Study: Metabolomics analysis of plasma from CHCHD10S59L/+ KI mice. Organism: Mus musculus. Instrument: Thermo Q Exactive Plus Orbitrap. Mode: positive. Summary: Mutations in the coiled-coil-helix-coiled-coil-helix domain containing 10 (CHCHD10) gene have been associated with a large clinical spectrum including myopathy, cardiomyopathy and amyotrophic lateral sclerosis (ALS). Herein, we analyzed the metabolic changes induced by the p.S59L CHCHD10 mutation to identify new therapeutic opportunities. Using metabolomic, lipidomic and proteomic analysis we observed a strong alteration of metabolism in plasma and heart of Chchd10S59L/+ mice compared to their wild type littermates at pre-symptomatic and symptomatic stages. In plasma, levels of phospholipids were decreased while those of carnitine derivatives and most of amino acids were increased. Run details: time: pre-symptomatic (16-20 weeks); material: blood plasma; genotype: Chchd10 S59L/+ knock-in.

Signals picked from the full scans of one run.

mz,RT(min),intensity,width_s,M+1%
347.143,3.13,1.6e6,22,-
136.112,3.13,1.0e6,19,-
380.096,3.13,9.1e5,9,28
467.188,3.14,7.7e5,4,-
236.138,3.14,4.8e5,10,-
116.071,3.14,3.3e6,8,-
86.061,3.14,3.3e6,4,-
215.159,3.14,2.2e6,13,-
365.126,3.14,8.5e5,12,-
224.090,3.14,6.2e5,8,-
274.188,3.15,2.2e6,12,-
61.041,3.15,2.2e6,2,-
238.197,3.15,1.1e6,6,-
238.138,3.15,2.2e6,4,-
297.174,3.15,8.8e5,13,-
150.059,3.16,2.8e6,7,8
359.143,3.16,2.4e6,15,-
61.041,3.17,2.1e6,1,-
213.160,3.17,5.5e5,10,-
231.135,3.18,3.0e6,7,-
360.147,3.18,6.3e5,6,-
61.041,3.18,2.0e6,92,-
238.003,3.19,9.2e5,4,-
312.144,3.19,9.2e5,10,-
191.107,3.19,9.9e5,41,-
155.126,3.19,9.0e5,5,-
187.087,3.19,5.5e5,15,-
88.076,3.20,1.7e6,36,-
242.139,3.20,7.9e5,11,-
74.097,3.20,1.6e6,4,-
432.269,3.20,7.5e5,7,-
282.132,3.21,5.2e5,9,-
126.020,3.22,8.0e5,2,-
60.045,3.22,6.3e5,116,-
122.097,3.22,2.9e6,70,-
238.197,3.22,7.0e5,3,-
304.120,3.22,6.8e5,12,-
360.156,3.23,5.1e5,8,-
413.143,3.24,8.0e5,5,21
151.116,3.24,9.4e5,39,-
170.118,3.25,2.3e6,2,7
325.249,3.25,8.4e5,1,-
173.093,3.25,1.1e6,2,-
189.087,3.25,1.1e6,2,-
171.077,3.25,9.4e5,2,-
153.066,3.25,8.3e5,2,-
344.182,3.25,5.7e5,8,-
330.203,3.25,5.5e5,1,-
111.056,3.25,5.4e5,2,-
227.176,3.25,4.8e5,11,-
323.146,3.26,5.7e5,2,-
97.029,3.26,5.5e5,3,-
367.271,3.27,2.0e6,11,20
224.114,3.28,5.5e5,14,-
256.074,3.30,6.4e5,9,15
120.066,3.32,1.7e6,13,5
266.075,3.32,6.8e5,13,-
325.249,3.34,3.1e6,1,21
174.077,3.34,2.3e6,9,8
173.093,3.34,1.4e6,1,-
333.164,3.34,1.2e6,2,-
124.113,3.34,1.2e6,2,-
188.129,3.34,1.2e6,1,-
240.080,3.34,1.2e6,1,-
142.123,3.34,1.1e6,1,-
330.203,3.34,8.8e5,1,-
296.259,3.34,8.1e5,1,-
311.234,3.34,7.8e5,1,-
224.084,3.34,7.6e5,20,17
105.071,3.34,7.5e5,14,-
104.108,3.34,6.9e5,1,-
323.234,3.34,6.8e5,18,-
125.071,3.34,6.1e5,1,-
225.160,3.34,5.9e5,23,-
125.097,3.34,5.5e5,1,-
139.051,3.34,5.4e5,1,-
242.095,3.35,5.0e5,15,-
106.087,3.35,2.0e6,103,-
489.185,3.35,8.6e5,6,-
384.116,3.36,9.3e5,9,17
391.170,3.36,9.2e5,22,-
188.129,3.37,1.5e6,1,-
144.982,3.37,1.2e6,1,-
124.113,3.37,7.1e5,1,-
233.187,3.37,6.5e5,1,-
104.108,3.37,6.1e5,1,-
375.211,3.37,5.4e5,1,-
146.981,3.37,5.3e5,1,-
242.125,3.38,1.6e6,15,12
180.087,3.41,3.3e6,3,7
343.144,3.41,2.8e6,5,15
189.087,3.41,1.8e6,2,9
323.146,3.41,7.4e5,4,-
321.130,3.41,7.2e5,2,-
370.136,3.41,6.3e5,2,-
335.146,3.41,5.8e5,2,-
265.130,3.41,4.8e5,12,-
173.092,3.42,1.9e6,2,10
188.129,3.42,1.5e6,1,-
171.077,3.42,1.4e6,2,9
325.250,3.42,1.2e6,1,-
330.203,3.42,1.1e6,2,-
111.056,3.42,1.0e6,2,-
142.123,3.42,9.3e5,1,-
153.066,3.42,8.6e5,3,-
143.082,3.42,8.2e5,2,-
203.103,3.42,6.8e5,3,-
113.071,3.42,5.8e5,1,-
245.114,3.42,5.8e5,3,-
231.098,3.42,5.8e5,2,-
233.187,3.42,5.5e5,1,-
139.051,3.42,4.9e5,2,-
97.029,3.42,6.2e5,3,-
432.282,3.43,2.7e6,11,-
400.117,3.44,1.6e6,29,22
184.072,3.44,5.7e5,5,-
414.133,3.45,8.1e5,32,-
433.285,3.45,5.6e5,12,-
113.048,3.45,5.4e5,18,-
289.140,3.45,5.1e5,8,-
228.098,3.46,2.6e6,14,-
195.077,3.46,6.0e5,6,-
95.025,3.46,4.9e5,19,-
325.249,3.47,1.4e6,2,-
142.123,3.47,7.5e5,2,-
124.113,3.47,6.9e5,2,-
173.093,3.47,1.1e6,1,-
188.129,3.47,1.0e6,2,-
104.108,3.47,5.5e5,2,-
330.203,3.47,5.3e5,1,-
143.082,3.48,6.0e5,1,-
307.128,3.49,9.5e5,16,23
83.061,3.50,9.7e5,2,-
105.071,3.51,4.8e5,8,-
298.187,3.55,7.3e5,9,-
485.200,3.55,6.0e5,7,-
418.254,3.56,1.8e6,17,29
272.150,3.57,6.5e5,10,-
200.140,3.58,1.8e6,12,-
253.129,3.58,8.4e5,8,13
140.107,3.58,7.4e5,12,-
355.137,3.59,4.9e5,5,16
339.142,3.60,1.9e6,6,-
157.134,3.60,1.4e6,12,-
173.092,3.60,9.6e5,2,-
189.087,3.60,9.1e5,2,-
171.077,3.60,8.6e5,2,-
111.056,3.60,6.2e5,2,-
143.082,3.60,5.1e5,2,-
258.109,3.63,6.6e5,12,-
138.092,3.63,4.8e5,15,-
83.061,3.64,1.5e6,11,-
282.154,3.64,7.6e5,12,-
325.249,3.64,1.3e6,1,-
188.128,3.64,1.1e6,1,-
173.092,3.64,9.0e5,1,-
143.082,3.64,7.0e5,1,-
124.112,3.64,6.8e5,2,-
330.203,3.64,6.8e5,1,-
142.123,3.64,6.4e5,1,-
104.108,3.64,6.1e5,1,-
113.071,3.64,6.1e5,1,-
153.066,3.64,5.4e5,1,-
462.243,3.66,5.0e5,19,-
254.104,3.66,6.8e5,9,-
300.193,3.66,5.4e5,8,14
177.103,3.67,1.1e6,11,-
243.135,3.68,9.6e5,6,-
161.079,3.68,7.5e5,11,-
375.225,3.69,6.2e5,7,-
205.098,3.69,4.9e5,13,-
213.087,3.69,5.8e5,5,21
330.167,3.70,1.5e6,8,-
341.235,3.73,1.0e6,13,-
114.092,3.74,6.4e5,13,-
377.154,3.74,1.6e6,21,-
273.106,3.74,1.3e6,17,-
242.114,3.74,1.1e6,10,11
147.077,3.74,6.6e5,9,-
83.061,3.75,1.6e6,5,-
355.173,3.75,9.9e5,7,12
114.034,3.76,7.3e5,2,-
155.155,3.78,5.9e5,12,-
83.061,3.80,1.2e6,2,-
255.098,3.81,1.8e6,17,-
116.071,3.82,3.5e6,169,-
83.061,3.82,1.4e6,1,-
115.064,3.83,3.3e6,10,5
86.072,3.83,5.9e5,10,-
83.061,3.84,1.0e6,1,-
201.984,3.85,2.8e6,18,4
311.197,3.85,2.2e6,10,16
120.012,3.85,5.7e5,14,-
257.095,3.87,6.4e5,16,-
134.082,3.89,2.7e6,172,-
83.061,3.89,2.2e6,2,5
145.050,3.89,1.5e6,4,-
114.054,3.89,1.6e6,3,-
114.100,3.89,4.8e5,3,-
330.178,3.90,5.8e5,7,-
